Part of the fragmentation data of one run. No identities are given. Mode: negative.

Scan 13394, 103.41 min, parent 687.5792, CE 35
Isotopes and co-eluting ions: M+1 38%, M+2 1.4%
S, > 40 % | 642.6720
M, 10–40 % | 641.8104
W, ≤ 10 % | 255.2393 / 279.2978 / 280.1445 / 281.2726 / 619.2798 / 625.9176 / 643.9276 / 645.9077 / 649.0530 / 650.3567 / 670.7222 / 671.7100

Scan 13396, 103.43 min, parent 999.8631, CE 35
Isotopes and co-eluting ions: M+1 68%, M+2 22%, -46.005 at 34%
S, > 40 % | 980.9908 / 982.5460 / 983.4966
M, 10–40 % | 624.0627 / 734.8301 / 852.5507 / 884.9681 / 903.0544 / 943.8309 / 954.6979 / 966.7743

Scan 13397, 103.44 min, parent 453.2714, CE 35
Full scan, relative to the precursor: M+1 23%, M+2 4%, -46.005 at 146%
S, > 40 % | 407.3412 / 435.3495
M, 10–40 % | 409.4094
W, ≤ 10 % | 295.1311 / 321.3229 / 326.9075 / 349.4063 / 350.9154 / 365.1772 / 373.4624 / 381.2673 / 393.2137 / 395.4554 / 408.4312 / 410.5063 / 417.3412 / 433.7152

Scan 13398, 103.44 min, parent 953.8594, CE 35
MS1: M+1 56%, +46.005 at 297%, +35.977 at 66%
S, > 40 % | 700.7336 / 938.9666
M, 10–40 % | 699.6154 / 938.3233

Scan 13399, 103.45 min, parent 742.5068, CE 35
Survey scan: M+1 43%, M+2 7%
S, > 40 % | 412.3187
M, 10–40 % | 724.4614

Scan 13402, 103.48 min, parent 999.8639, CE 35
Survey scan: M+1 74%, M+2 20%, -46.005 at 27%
S, > 40 % | 982.4786 / 983.4493
M, 10–40 % | 546.7197 / 843.6965 / 957.1945 / 965.2966
W, ≤ 10 % | 469.1429 / 515.5569 / 620.3347 / 666.4953 / 726.9392 / 729.1131 / 887.9548 / 914.1705 / 935.0267 / 955.7778 / 968.3159

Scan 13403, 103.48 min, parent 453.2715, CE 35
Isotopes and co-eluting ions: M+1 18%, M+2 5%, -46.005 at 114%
S, > 40 % | 407.3968 / 409.4029 / 435.5023
M, 10–40 % | 408.4881 / 434.8915
W, ≤ 10 % | 339.2778 / 349.1770 / 365.3939 / 379.3494 / 390.4272 / 392.2601 / 410.2808 / 425.3719

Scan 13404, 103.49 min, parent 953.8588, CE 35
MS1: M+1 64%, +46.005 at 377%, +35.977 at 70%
S, > 40 % | 700.7239 / 939.0552
M, 10–40 % | 699.9379 / 938.4116

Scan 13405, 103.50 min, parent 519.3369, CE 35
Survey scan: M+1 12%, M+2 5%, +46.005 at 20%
S, > 40 % | 501.4019 / 503.4429
M, 10–40 % | 265.0686 / 475.3270 / 476.3616 / 502.4919 / 504.3860
W, ≤ 10 % | 266.1606 / 477.4527

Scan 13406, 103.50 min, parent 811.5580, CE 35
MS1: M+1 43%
S, > 40 % | 269.2761 / 277.2672 / 766.1894 / 793.0439
M, 10–40 % | 270.2376 / 563.5231 / 765.4688 / 780.4922 / 792.3974 / 794.6795
W, ≤ 10 % | 465.2834 / 533.4783 / 542.6715 / 555.5201 / 736.5066 / 754.7693 / 783.3277 / 793.8548

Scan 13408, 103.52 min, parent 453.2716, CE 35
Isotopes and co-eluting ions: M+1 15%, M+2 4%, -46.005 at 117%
S, > 40 % | 407.3472 / 409.4642 / 435.2155
W, ≤ 10 % | 215.2324 / 253.2083 / 307.0430 / 339.0749 / 351.3289 / 355.7402 / 381.2735 / 393.2827 / 395.3539 / 413.1081 / 417.2472 / 423.3629 / 435.8958

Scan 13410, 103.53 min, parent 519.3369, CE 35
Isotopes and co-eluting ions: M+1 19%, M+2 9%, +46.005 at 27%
S, > 40 % | 501.3618 / 503.4124
M, 10–40 % | 265.1366 / 475.3900 / 476.4293 / 502.4164 / 504.3707
W, ≤ 10 % | 266.1740 / 477.4085

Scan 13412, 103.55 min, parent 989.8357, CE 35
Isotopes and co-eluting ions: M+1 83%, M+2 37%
S, > 40 % | 447.1854 / 699.7041 / 764.9230 / 946.4741 / 974.6768
M, 10–40 % | 567.3062 / 647.6855 / 706.7349 / 783.7332 / 849.0798 / 860.5143 / 888.4387 / 971.6941 / 973.6053

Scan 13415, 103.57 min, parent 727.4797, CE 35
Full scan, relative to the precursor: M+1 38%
S, > 40 % | 581.5738
M, 10–40 % | 431.3859 / 641.4724 / 663.0881 / 708.4886 / 709.4464
W, ≤ 10 % | 285.3068 / 313.2461 / 412.9196 / 609.7806 / 638.0212 / 643.0985 / 651.2567 / 673.1728 / 682.8055 / 691.5787 / 707.1144 / 711.4655

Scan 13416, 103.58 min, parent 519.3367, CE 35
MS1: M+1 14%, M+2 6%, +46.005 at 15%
S, > 40 % | 501.4152 / 502.5267
M, 10–40 % | 265.0408 / 475.3288 / 476.2775 / 503.4055 / 504.5004
W, ≤ 10 % | 266.0885

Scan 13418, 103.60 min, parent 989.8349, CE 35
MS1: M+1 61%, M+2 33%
S, > 40 % | 971.8495 / 973.0981
M, 10–40 % | 470.5093 / 601.0588 / 680.0687 / 842.1609 / 844.0441 / 899.2157 / 946.2268 / 947.0427 / 954.1760 / 954.8950 / 964.0870 / 974.9999

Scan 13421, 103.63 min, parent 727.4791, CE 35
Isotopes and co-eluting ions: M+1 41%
S, > 40 % | 581.4808
M, 10–40 % | 431.3173 / 663.1057 / 709.4508
W, ≤ 10 % | 285.2424 / 413.2183 / 489.5134 / 509.6121 / 544.5927 / 579.4879 / 641.3352 / 643.0353 / 683.6403 / 690.9250 / 691.7159 / 706.8497 / 711.5949 / 712.6597

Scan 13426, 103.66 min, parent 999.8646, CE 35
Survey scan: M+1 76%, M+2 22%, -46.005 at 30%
S, > 40 % | 981.4333 / 982.3043
M, 10–40 % | 593.5630 / 727.4385 / 728.5109 / 982.9783 / 984.0347
W, ≤ 10 % | 355.2242 / 668.2571 / 896.5721 / 994.0966 / 995.4908 / 996.2368

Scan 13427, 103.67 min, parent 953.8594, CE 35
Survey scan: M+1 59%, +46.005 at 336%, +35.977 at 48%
S, > 40 % | 699.6522 / 937.8310

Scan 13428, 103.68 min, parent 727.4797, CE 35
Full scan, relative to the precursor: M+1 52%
S, > 40 % | 581.6035
M, 10–40 % | 285.2123 / 663.1027 / 708.8820 / 709.5757 / 711.4503
W, ≤ 10 % | 313.3755 / 341.1940 / 393.0314 / 413.3724 / 431.1702 / 453.5506 / 580.9427 / 642.9493 / 681.5849 / 683.4905 / 707.1516 / 712.7557

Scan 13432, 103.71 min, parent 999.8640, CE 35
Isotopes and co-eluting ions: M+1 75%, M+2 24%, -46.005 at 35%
S, > 40 % | 981.8098 / 982.4546 / 983.9396
M, 10–40 % | 674.5861 / 745.8754 / 815.5422 / 826.4780 / 907.7101
W, ≤ 10 % | 867.3456

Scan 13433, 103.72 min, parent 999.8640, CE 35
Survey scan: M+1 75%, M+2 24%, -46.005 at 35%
S, > 40 % | 957.9509 / 983.8999
M, 10–40 % | 553.5070 / 582.9948 / 610.2388 / 742.8552 / 749.3699 / 755.1330 / 764.4216 / 841.5692 / 868.0392 / 901.8513 / 931.9683 / 939.7213 / 940.8107 / 981.4375 / 983.1951 / 984.5867

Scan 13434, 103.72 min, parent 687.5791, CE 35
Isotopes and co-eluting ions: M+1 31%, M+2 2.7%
S, > 40 % | 641.6099
W, ≤ 10 % | 279.1828 / 280.3320 / 281.3201 / 643.6977 / 667.1179 / 669.4465

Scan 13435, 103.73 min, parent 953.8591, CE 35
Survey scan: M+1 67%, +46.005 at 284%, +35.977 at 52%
S, > 40 % | 699.6969 / 937.9233

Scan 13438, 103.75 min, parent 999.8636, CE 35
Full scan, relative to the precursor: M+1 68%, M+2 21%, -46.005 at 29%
S, > 40 % | 631.7227 / 859.7881 / 926.8616 / 937.8678 / 979.5963 / 981.8359 / 982.6216
M, 10–40 % | 711.7437 / 757.1730 / 813.5884 / 844.9753 / 925.8441 / 952.7635 / 955.6760 / 981.1187

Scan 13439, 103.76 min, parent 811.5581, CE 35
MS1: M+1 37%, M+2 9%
S, > 40 % | 277.2639 / 765.2852
M, 10–40 % | 504.9816 / 513.0795 / 764.6570 / 779.4653 / 792.9100
W, ≤ 10 % | 368.7644 / 374.0638 / 539.3674 / 559.5242 / 725.4315 / 727.6310 / 743.2369 / 750.7207 / 767.6974 / 790.9372 / 793.5664

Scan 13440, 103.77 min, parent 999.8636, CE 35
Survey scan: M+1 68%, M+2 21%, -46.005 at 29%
S, > 40 % | 819.7925 / 885.7362 / 959.8092 / 972.0115 / 981.7241 / 983.7271
M, 10–40 % | 365.2109 / 531.8317 / 676.1097 / 689.7428 / 703.7686 / 745.0883 / 884.2040 / 887.7021 / 924.1636 / 958.2902 / 974.1409 / 980.4619

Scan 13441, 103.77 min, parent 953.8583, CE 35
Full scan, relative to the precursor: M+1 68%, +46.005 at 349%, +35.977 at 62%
S, > 40 % | 699.6812 / 937.8939

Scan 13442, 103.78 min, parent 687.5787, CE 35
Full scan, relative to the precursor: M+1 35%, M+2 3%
S, > 40 % | 641.6541
W, ≤ 10 % | 279.3143 / 280.2321 / 281.2475 / 642.9390 / 669.5355

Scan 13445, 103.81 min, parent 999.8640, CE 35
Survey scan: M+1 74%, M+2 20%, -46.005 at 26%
S, > 40 % | 813.9669 / 925.7592 / 939.9221 / 941.8992 / 965.3048 / 983.3181 / 984.0768
M, 10–40 % | 409.0530 / 562.5592 / 687.4703 / 729.2122 / 789.2911 / 849.9644 / 859.5035 / 891.3495 / 895.8282 / 984.8379

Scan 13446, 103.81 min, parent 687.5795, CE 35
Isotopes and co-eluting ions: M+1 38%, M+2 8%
S, > 40 % | 641.6501
W, ≤ 10 % | 255.2421 / 279.3128 / 669.5533

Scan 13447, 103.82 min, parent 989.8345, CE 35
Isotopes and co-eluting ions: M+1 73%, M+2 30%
S, > 40 % | 590.8359 / 619.6444 / 729.8762 / 740.1533 / 859.2498 / 881.4001 / 927.8405 / 929.9554
M, 10–40 % | 475.3812 / 902.0208 / 909.2225

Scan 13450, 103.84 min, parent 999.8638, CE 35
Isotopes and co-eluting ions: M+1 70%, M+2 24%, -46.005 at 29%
S, > 40 % | 982.5066 / 983.3467
M, 10–40 % | 331.2707 / 486.9698 / 603.5406 / 745.7468 / 799.8231 / 827.9813 / 928.6017 / 940.7665 / 958.0947 / 959.4336 / 980.9116
W, ≤ 10 % | 972.9951

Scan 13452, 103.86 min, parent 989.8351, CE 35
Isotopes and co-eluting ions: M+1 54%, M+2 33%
S, > 40 % | 885.7723 / 929.7849
M, 10–40 % | 495.4496 / 545.5084 / 555.1083 / 623.6510 / 727.8528 / 927.8203 / 945.6021 / 962.3992 / 971.6249

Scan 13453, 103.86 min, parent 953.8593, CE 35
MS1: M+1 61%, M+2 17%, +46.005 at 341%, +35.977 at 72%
S, > 40 % | 700.6327 / 938.9029
M, 10–40 % | 699.6429

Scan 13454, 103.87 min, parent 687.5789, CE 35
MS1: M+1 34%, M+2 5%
S, > 40 % | 642.6448
M, 10–40 % | 641.5495
W, ≤ 10 % | 281.1689 / 632.2437 / 669.0806 / 670.0788 / 671.8165

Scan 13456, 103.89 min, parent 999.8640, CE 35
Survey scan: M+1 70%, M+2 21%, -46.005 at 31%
S, > 40 % | 982.5811 / 983.6499
M, 10–40 % | 463.2321 / 857.1886 / 932.4004
W, ≤ 10 % | 533.4513

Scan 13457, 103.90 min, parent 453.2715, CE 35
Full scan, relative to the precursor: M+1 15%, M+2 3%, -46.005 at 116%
S, > 40 % | 407.3543 / 435.4610
M, 10–40 % | 409.4861
W, ≤ 10 % | 379.3591 / 393.3114 / 395.4380 / 406.7472 / 408.4476 / 434.7505

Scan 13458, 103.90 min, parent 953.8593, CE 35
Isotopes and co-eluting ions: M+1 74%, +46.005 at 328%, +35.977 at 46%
S, > 40 % | 700.6443 / 938.8382
M, 10–40 % | 699.6324

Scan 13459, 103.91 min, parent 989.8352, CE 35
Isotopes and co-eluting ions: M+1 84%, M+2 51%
S, > 40 % | 737.4120 / 759.8405 / 843.6619 / 845.0092 / 953.6893 / 957.1870

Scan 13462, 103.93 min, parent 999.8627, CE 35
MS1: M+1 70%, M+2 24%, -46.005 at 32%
S, > 40 % | 982.6033 / 983.4714
M, 10–40 % | 749.5371 / 993.8374

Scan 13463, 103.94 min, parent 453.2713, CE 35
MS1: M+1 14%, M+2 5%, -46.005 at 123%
S, > 40 % | 407.3987 / 435.4367
M, 10–40 % | 390.3040 / 434.3172
W, ≤ 10 % | 285.2654 / 365.2128 / 367.3501 / 380.7569 / 389.3966 / 393.4347 / 395.4426 / 417.1094 / 447.3519

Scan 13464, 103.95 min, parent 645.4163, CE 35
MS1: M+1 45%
S, > 40 % | 581.0528
M, 10–40 % | 628.6556
W, ≤ 10 % | 215.2092 / 389.3929 / 541.0554 / 565.5886 / 577.5612 / 599.4522 / 601.1825 / 601.8686 / 625.0081 / 627.5585

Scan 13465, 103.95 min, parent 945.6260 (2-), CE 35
S, > 40 % | 927.6069
M, 10–40 % | 403.7560 / 573.4692 / 591.5522 / 676.0905 / 687.2744 / 843.8715 / 867.5707 / 881.5444 / 883.6782 / 886.2385 / 888.0178 / 893.8087 / 901.7176 / 918.8848
W, ≤ 10 % | 493.6923 / 925.8024

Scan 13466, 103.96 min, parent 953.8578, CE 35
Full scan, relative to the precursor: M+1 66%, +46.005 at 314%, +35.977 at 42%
S, > 40 % | 700.7154 / 938.7996
M, 10–40 % | 699.6472

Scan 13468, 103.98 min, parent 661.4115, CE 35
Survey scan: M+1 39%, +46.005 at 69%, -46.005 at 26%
S, > 40 % | 393.3874 / 615.3642 / 617.6159
M, 10–40 % | 394.4093 / 433.2256 / 557.2095 / 579.3088 / 597.4138 / 603.3697 / 616.6552 / 642.3100 / 643.7038
W, ≤ 10 % | 539.1406 / 553.1834 / 596.6019 / 599.7908 / 601.4202 / 641.1170

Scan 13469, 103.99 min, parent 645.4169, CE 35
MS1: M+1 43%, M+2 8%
S, > 40 % | 581.0301
M, 10–40 % | 601.3517 / 627.5053
W, ≤ 10 % | 323.2092 / 389.4096 / 447.3297 / 523.4606 / 548.5117 / 565.4825 / 577.2178 / 585.5992 / 587.4959 / 594.9013 / 599.3922 / 626.5735 / 628.6250

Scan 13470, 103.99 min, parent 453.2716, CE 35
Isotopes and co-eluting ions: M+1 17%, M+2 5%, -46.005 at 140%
S, > 40 % | 407.3232 / 435.4356
M, 10–40 % | 395.4745 / 409.4852 / 434.7940
W, ≤ 10 % | 296.8741 / 309.0422 / 355.3307 / 367.2505 / 373.4447 / 377.2679 / 378.8864 / 381.4082 / 390.8668 / 393.4762 / 411.1003 / 424.2709 / 433.0282

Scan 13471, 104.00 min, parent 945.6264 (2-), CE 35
S, > 40 % | 481.4642 / 549.5999 / 818.5605 / 827.6276 / 857.8782 / 884.5304 / 885.6675 / 914.7808 / 927.8688
M, 10–40 % | 307.7837 / 488.8118 / 755.5422 / 770.3535 / 803.7546 / 870.6164 / 902.6725 / 909.9965 / 911.5125

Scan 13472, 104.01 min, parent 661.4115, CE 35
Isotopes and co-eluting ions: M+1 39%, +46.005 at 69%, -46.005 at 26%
S, > 40 % | 393.3819 / 616.2128 / 617.5920 / 618.3381 / 643.5187
M, 10–40 % | 343.2935 / 394.3808 / 557.9531 / 597.8408 / 644.5612
W, ≤ 10 % | 461.6611 / 481.6983 / 573.6188 / 580.4268 / 598.5508 / 599.5972 / 600.7681 / 603.6613

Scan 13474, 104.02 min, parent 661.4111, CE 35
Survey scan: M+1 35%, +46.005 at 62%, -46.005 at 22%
S, > 40 % | 393.4698 / 597.1890 / 615.5378 / 617.6949 / 643.5673
M, 10–40 % | 433.3395 / 539.4691 / 557.0512 / 593.4990 / 599.6194 / 614.8166 / 616.6108
W, ≤ 10 % | 394.4567 / 475.1586 / 575.2546 / 579.7210 / 603.5756 / 642.1789

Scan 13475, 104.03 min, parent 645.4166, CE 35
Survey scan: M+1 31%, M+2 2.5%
S, > 40 % | 581.0314
M, 10–40 % | 279.3422 / 627.5399 / 628.6821
W, ≤ 10 % | 369.2331 / 447.3533 / 545.2639 / 561.7299 / 577.4637 / 585.6151 / 598.4460 / 599.2173 / 600.2029 / 601.3790 / 625.0472 / 629.8077

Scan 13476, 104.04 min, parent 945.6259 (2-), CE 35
S, > 40 % | 858.0853 / 881.5344 / 902.0753 / 928.3497
M, 10–40 % | 587.6210 / 657.4603 / 713.3537 / 715.7975 / 793.2178 / 858.9699 / 884.2241 / 889.4686 / 904.1058 / 911.3619 / 925.8970
W, ≤ 10 % | 887.8372 / 927.4008

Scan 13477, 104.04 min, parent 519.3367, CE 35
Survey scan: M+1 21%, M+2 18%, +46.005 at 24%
S, > 40 % | 501.3808
M, 10–40 % | 265.1606 / 475.3938 / 476.3489 / 502.4028 / 503.4025 / 504.3836
W, ≤ 10 % | 477.3364

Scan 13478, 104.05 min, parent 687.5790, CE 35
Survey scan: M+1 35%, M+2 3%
S, > 40 % | 642.6915
M, 10–40 % | 641.6542
W, ≤ 10 % | 257.1780 / 281.2673 / 590.4092 / 604.0673 / 645.7739 / 670.6644 / 671.6015

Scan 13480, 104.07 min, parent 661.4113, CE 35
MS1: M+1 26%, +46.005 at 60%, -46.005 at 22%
S, > 40 % | 597.2059 / 615.1983 / 643.5182
M, 10–40 % | 394.3792 / 433.1689 / 539.6238 / 557.0035 / 557.6306 / 598.3676 / 599.6122 / 616.5187 / 617.7369 / 642.5566
W, ≤ 10 % | 553.0645 / 577.6005 / 579.4620 / 593.0289 / 601.1099

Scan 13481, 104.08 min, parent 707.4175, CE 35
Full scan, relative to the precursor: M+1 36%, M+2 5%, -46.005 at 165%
S, > 40 % | 647.7079 / 648.7757 / 662.6803 / 688.8100 / 689.8260
M, 10–40 % | 437.3119 / 575.5263 / 615.5345 / 617.7637 / 644.7653 / 649.6288 / 653.3664 / 660.9243 / 662.0042 / 663.8987 / 671.3851 / 678.9836 / 688.1259

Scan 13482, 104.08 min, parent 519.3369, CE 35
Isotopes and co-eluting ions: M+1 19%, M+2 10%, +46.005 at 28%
S, > 40 % | 501.3815
M, 10–40 % | 265.0984 / 475.3848 / 476.3393 / 502.4301 / 503.3779 / 504.4458
W, ≤ 10 % | 266.1897

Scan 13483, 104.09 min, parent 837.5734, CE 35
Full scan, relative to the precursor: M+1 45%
S, > 40 % | 277.2869 / 295.3409 / 791.1776
M, 10–40 % | 818.7520 / 819.7157
W, ≤ 10 % | 336.1125 / 578.9653 / 659.6428 / 705.6943 / 724.8903 / 730.9760 / 733.6052 / 779.6816 / 791.9515 / 793.8935 / 803.3293 / 816.9272 / 821.8741

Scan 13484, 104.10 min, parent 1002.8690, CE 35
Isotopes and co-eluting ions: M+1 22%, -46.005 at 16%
S, > 40 % | 808.1320 / 936.9512 / 937.8862 / 942.7489 / 984.6610
M, 10–40 % | 365.2392 / 889.0529 / 898.6517 / 945.0842

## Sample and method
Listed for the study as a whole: Petroselinum crispum, blank sample
Acquired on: LTQ-FT (Thermo Fisher Scientific)
Run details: tissue: shoot; organism: Petroselinum crispum; treatment: greenhouse grown, 34S labeled; cultivar: Paramount
Project: LC-MS analysis of parsley
